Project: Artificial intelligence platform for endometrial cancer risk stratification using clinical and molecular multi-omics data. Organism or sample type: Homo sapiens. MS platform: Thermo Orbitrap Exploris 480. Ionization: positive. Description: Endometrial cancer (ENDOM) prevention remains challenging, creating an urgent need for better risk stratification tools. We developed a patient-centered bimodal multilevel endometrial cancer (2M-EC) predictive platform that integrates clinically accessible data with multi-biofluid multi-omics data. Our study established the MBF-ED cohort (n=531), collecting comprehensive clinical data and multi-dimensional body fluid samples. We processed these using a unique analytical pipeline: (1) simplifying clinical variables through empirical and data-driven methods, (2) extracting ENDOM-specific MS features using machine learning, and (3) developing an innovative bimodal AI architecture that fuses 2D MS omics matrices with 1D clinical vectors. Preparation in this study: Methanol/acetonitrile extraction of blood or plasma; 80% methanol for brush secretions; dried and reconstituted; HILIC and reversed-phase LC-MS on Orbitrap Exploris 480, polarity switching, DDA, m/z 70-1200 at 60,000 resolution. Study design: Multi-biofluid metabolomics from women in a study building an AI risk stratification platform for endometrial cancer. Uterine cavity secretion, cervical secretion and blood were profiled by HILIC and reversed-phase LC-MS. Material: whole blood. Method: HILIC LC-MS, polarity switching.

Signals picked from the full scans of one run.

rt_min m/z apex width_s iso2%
3.51 568.339 8.5e7 4 -
3.51 508.376 2.2e7 11 -
3.51 344.280 2.0e7 4 -
3.51 550.386 1.7e7 3 -
3.53 1039.672 3.7e7 13 -
3.53 342.264 2.1e7 5 -
3.53 328.248 7.8e6 11 -
3.54 506.360 1.7e7 7 -
3.54 1021.709 1.6e7 5 -
3.54 1067.702 1.2e7 4 -
3.55 524.371 8.7e8 6 5
3.55 480.345 4.7e7 5 -
3.55 1045.717 2.8e7 4 -
3.55 1047.732 2.6e7 3 -
3.55 562.327 8.9e6 4 -
3.56 522.355 5.3e8 10 -
3.56 1044.706 2.3e7 5 -
3.56 975.677 6.1e6 5 -
3.57 86.097 6.3e6 8 -
3.58 184.073 1.4e8 11 -
3.58 510.355 4.2e7 5 -
3.58 558.296 7.4e6 7 -
3.59 1015.672 1.3e8 4 -
3.59 208.133 1.9e7 7 -
3.59 502.328 9.3e6 9 -
3.59 572.371 6.9e6 5 -
3.60 991.672 1.9e8 5 16
3.60 496.291 2.0e7 10 -
3.60 202.086 1.9e7 7 -
3.60 550.386 1.7e7 5 -
3.60 496.301 1.5e7 5 -
3.60 1063.671 1.5e7 6 -
3.60 479.332 1.1e7 9 -
3.60 110.187 7.5e6 5 -
3.61 568.339 9.1e7 5 -
3.61 570.355 2.1e7 6 -
3.61 499.348 1.7e7 11 -
3.62 544.339 3.1e8 5 -
3.62 1019.702 1.0e8 5 -
3.62 220.097 2.2e7 7 -
3.62 502.293 9.2e6 5 -
3.64 524.371 1.3e9 5 6
3.64 546.355 9.6e7 5 -
3.64 1047.733 4.0e7 3 17
3.64 316.248 3.0e7 5 -
3.64 548.371 1.6e7 4 -
3.64 1067.702 1.6e7 4 -
3.64 506.361 1.5e7 5 -
3.65 522.355 8.6e8 5 -
3.65 1045.717 4.6e7 4 -
3.65 1065.686 1.4e7 5 -
3.65 562.327 9.7e6 4 -
3.65 560.311 8.2e6 3 -
3.66 1043.702 4.4e7 4 -
3.66 510.355 4.3e7 5 -
3.66 314.233 3.1e7 9 -
3.66 542.322 2.4e7 7 -
3.66 504.344 9.1e6 5 -
3.67 520.339 1.1e9 5 -
3.67 1041.686 3.5e7 5 -
3.68 1017.686 7.8e7 6 -
3.68 558.296 6.2e6 5 -
3.69 1015.672 1.2e8 5 -
3.69 478.329 4.7e7 6 -
3.69 502.328 1.3e7 5 -
3.70 496.338 3.4e9 6 5
3.70 104.107 1.5e7 16 -
3.70 510.392 6.2e6 5 -
3.71 526.293 1.5e7 5 -
3.72 991.672 2.8e8 5 15
3.72 110.187 1.0e7 5 -
3.73 518.322 6.0e7 11 -
3.73 508.376 3.6e7 5 -
3.73 989.656 1.6e7 4 -
3.73 1013.655 1.1e7 5 -
3.75 494.324 9.1e7 6 -
3.75 502.292 2.3e7 5 -
3.75 459.248 7.5e6 10 -
3.76 482.325 4.8e7 5 5
3.76 963.640 7.4e6 3 -
3.77 534.295 2.8e7 11 10
3.77 480.309 1.6e7 5 -
3.78 482.360 9.9e7 4 5
3.78 468.308 9.4e7 5 4
3.78 478.293 5.6e7 5 -
3.78 337.273 7.6e6 5 -
3.79 454.293 1.7e7 5 4
3.79 490.290 7.3e6 4 -
3.80 310.201 4.3e7 7 2
3.80 500.275 6.6e6 5 -
3.81 386.290 6.5e6 5 -
3.82 288.217 8.0e7 5 2
3.83 414.300 4.1e7 6 4
3.83 432.311 7.1e6 6 5
3.88 540.366 1.1e7 5 5
3.89 137.046 1.7e7 11 -
3.96 286.201 1.4e8 6 2
3.97 138.055 6.2e6 8 -
3.98 512.334 5.0e7 7 5
3.98 534.317 7.3e6 8 -
